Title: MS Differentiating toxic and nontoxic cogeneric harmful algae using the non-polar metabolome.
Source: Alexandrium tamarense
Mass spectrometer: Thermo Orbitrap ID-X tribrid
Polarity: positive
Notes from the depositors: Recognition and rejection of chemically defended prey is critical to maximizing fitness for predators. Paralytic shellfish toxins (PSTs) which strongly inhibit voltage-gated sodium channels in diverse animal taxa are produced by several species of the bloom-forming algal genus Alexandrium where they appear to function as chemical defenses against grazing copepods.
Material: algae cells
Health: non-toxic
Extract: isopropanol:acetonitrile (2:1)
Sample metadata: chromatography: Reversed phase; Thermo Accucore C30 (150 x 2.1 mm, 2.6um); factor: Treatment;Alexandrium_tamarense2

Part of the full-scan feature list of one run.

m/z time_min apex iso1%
503.491 5.66 6.1e5 -
549.488 5.67 3.4e6 50
1151.016 5.67 2.2e6 72
315.232 5.67 2.2e6 23
1497.171 5.67 9.0e5 78
824.661 5.67 7.1e5 63
605.454 5.67 6.2e5 56
567.498 5.67 6.0e5 41
588.499 5.68 2.4e6 52
1048.000 5.68 1.4e6 88
173.449 5.68 7.2e5 -
1326.866 5.68 6.3e5 86
778.598 5.69 1.5e6 55
1069.982 5.69 7.6e5 71
285.242 5.69 7.4e5 -
638.572 5.69 6.1e5 56
339.289 5.69 6.0e5 -
832.607 5.70 1.9e6 44
526.567 5.70 1.7e6 34
962.011 5.70 1.3e6 92
693.614 5.70 1.1e6 47
673.588 5.70 8.8e5 45
507.525 5.71 3.5e6 42
871.786 5.71 9.1e5 62
617.514 5.71 8.7e5 38
1282.018 5.71 7.4e5 100
657.468 5.71 6.2e5 -
639.496 5.72 3.6e6 43
715.527 5.72 3.1e6 50
594.630 5.72 1.5e6 38
738.603 5.72 1.5e6 53
1205.987 5.72 1.5e6 71
497.457 5.72 7.0e5 34
173.448 5.72 6.5e5 -
608.645 5.72 6.1e5 62
938.708 5.72 5.9e5 76
849.517 5.73 3.8e6 54
988.724 5.73 3.8e6 62
643.530 5.73 1.3e6 40
1232.003 5.73 1.1e6 86
564.499 5.73 7.1e5 -
733.609 5.73 2.8e6 46
688.588 5.73 2.0e6 37
755.591 5.73 1.7e6 53
1072.817 5.73 1.3e6 81
1016.755 5.73 1.2e6 72
778.667 5.73 9.6e5 40
1420.049 5.73 9.4e5 85
1058.802 5.74 2.3e6 72
936.622 5.74 8.6e5 68
766.577 5.75 1.5e6 65
592.530 5.75 8.6e5 -
820.714 5.75 6.7e5 40
907.522 5.76 4.4e6 68
942.549 5.76 3.0e6 37
658.577 5.76 1.1e6 51
291.232 5.76 9.0e5 32
1878.088 5.76 6.8e5 157
912.693 5.76 6.6e5 61
1040.669 5.77 4.2e6 79
938.541 5.77 3.4e6 -
707.594 5.77 1.3e6 35
982.771 5.77 6.3e5 70
961.530 5.78 1.9e6 63
1038.739 5.79 3.8e6 71
762.603 5.79 9.2e5 62
691.527 5.79 9.1e5 58
1108.817 5.80 4.1e6 75
1122.833 5.80 2.8e6 77
1066.770 5.80 2.6e6 67
1043.695 5.81 7.4e5 81
566.551 5.82 7.9e5 49
627.535 5.82 6.5e5 -
812.619 5.83 1.5e6 53
1276.044 5.84 6.8e5 97
616.551 5.85 1.2e6 44
1242.024 5.85 1.0e6 100
806.591 5.85 7.1e5 -
540.499 5.86 2.6e6 38
614.514 5.86 2.2e6 46
758.222 5.86 2.1e6 48
624.593 5.86 9.7e5 50
341.248 5.86 6.8e5 25
621.507 5.86 6.4e5 48
568.530 5.87 4.8e6 39
610.577 5.87 2.6e6 43
545.454 5.87 1.6e6 35
984.606 5.87 1.1e6 64
638.572 5.87 1.1e6 49
295.263 5.87 1.1e6 25
1208.003 5.88 2.9e6 82
575.503 5.88 2.1e6 35
507.525 5.88 9.1e5 43
594.630 5.88 7.3e5 38
683.483 5.88 6.5e5 45
636.556 5.93 3.4e6 46
436.342 5.93 1.5e6 31
594.582 5.93 6.5e5 43
641.512 5.94 1.1e6 37
413.266 5.94 6.5e5 28
762.603 5.97 2.3e6 54
958.771 5.99 2.7e6 67
972.786 5.99 1.7e6 61
916.724 5.99 1.6e6 55
888.692 5.99 1.5e6 61
893.648 5.99 6.6e5 64
660.556 6.01 2.9e6 50
804.614 6.01 6.4e5 57
665.512 6.02 7.9e5 49
1084.839 6.06 6.0e5 76
1008.786 6.08 4.1e6 65
1022.802 6.08 2.7e6 68
642.546 6.08 1.8e6 46
943.663 6.08 1.0e6 63
684.593 6.08 7.8e5 53
982.771 6.08 6.7e5 66
619.470 6.08 6.3e5 52
614.514 6.08 2.5e6 41
966.739 6.08 2.0e6 65
938.708 6.09 2.9e6 66
673.588 6.11 1.1e6 -
611.544 6.11 6.4e5 -
629.551 6.12 3.6e6 46
1275.120 6.12 1.5e6 102
1218.024 6.12 1.1e6 89
584.525 6.12 6.2e5 47
1040.755 6.12 5.8e5 62
930.740 6.12 5.8e5 62
351.253 6.13 2.5e6 24
1244.039 6.13 1.1e6 86
667.506 6.13 9.9e5 47
902.708 6.13 9.6e5 72
661.588 6.13 7.1e5 53
615.496 6.13 5.9e5 50
730.671 6.14 9.6e5 45
687.604 6.14 7.5e5 55
907.664 6.14 5.8e5 61
716.655 6.15 1.4e6 49
610.541 6.16 1.7e6 -
763.765 6.16 6.7e5 64
907.521 6.16 6.4e5 -
832.606 6.18 3.0e6 50
610.625 6.18 1.1e6 41
565.567 6.19 4.7e6 41
966.572 6.19 3.4e6 -
666.687 6.19 3.1e6 44
820.606 6.19 9.9e5 54
652.671 6.20 2.9e6 54
907.522 6.20 1.3e6 62
989.561 6.20 1.3e6 92
762.603 6.20 1.2e6 52
952.724 6.20 1.0e6 77
980.755 6.20 9.2e5 71
957.679 6.20 7.7e5 53
1934.150 6.20 5.7e5 136
636.556 6.20 3.1e6 39
736.588 6.20 1.6e6 54
641.512 6.20 6.5e5 56
882.551 6.21 1.4e6 63
830.687 6.21 1.0e6 55
594.546 6.22 1.4e6 44
566.514 6.22 1.4e6 41
549.488 6.22 9.3e5 38
760.609 6.22 6.6e5 65
844.703 6.22 5.9e5 73
780.614 6.23 8.0e5 54
636.593 6.23 7.8e5 59
1018.771 6.27 7.1e5 66
958.771 6.27 6.7e5 82
1060.818 6.28 1.2e6 65
1074.833 6.28 8.6e5 76
713.590 6.28 8.1e5 -
990.739 6.29 1.1e6 61
784.666 6.30 7.4e5 58
717.543 6.30 7.1e5 49
925.488 6.31 1.5e6 79
616.509 6.31 7.2e5 51
714.603 6.32 4.2e6 47
712.588 6.32 4.2e6 53
943.499 6.32 3.4e6 70
830.630 6.32 1.8e6 60
959.493 6.32 1.8e6 63
341.305 6.32 8.3e5 23
858.661 6.32 7.5e5 72
838.656 6.32 6.4e5 56
984.786 6.32 2.7e6 55
914.708 6.32 2.4e6 58
880.703 6.32 1.7e6 53
998.802 6.32 1.6e6 57
810.624 6.32 1.6e6 58
1360.065 6.32 1.3e6 102
894.718 6.32 1.1e6 59
707.501 6.32 6.4e5 40
908.755 6.33 3.0e6 57
838.677 6.33 2.5e6 54
922.771 6.33 1.8e6 56
866.708 6.33 1.3e6 58
942.739 6.33 1.2e6 54
669.546 6.33 1.1e6 55
843.632 6.33 6.1e5 57
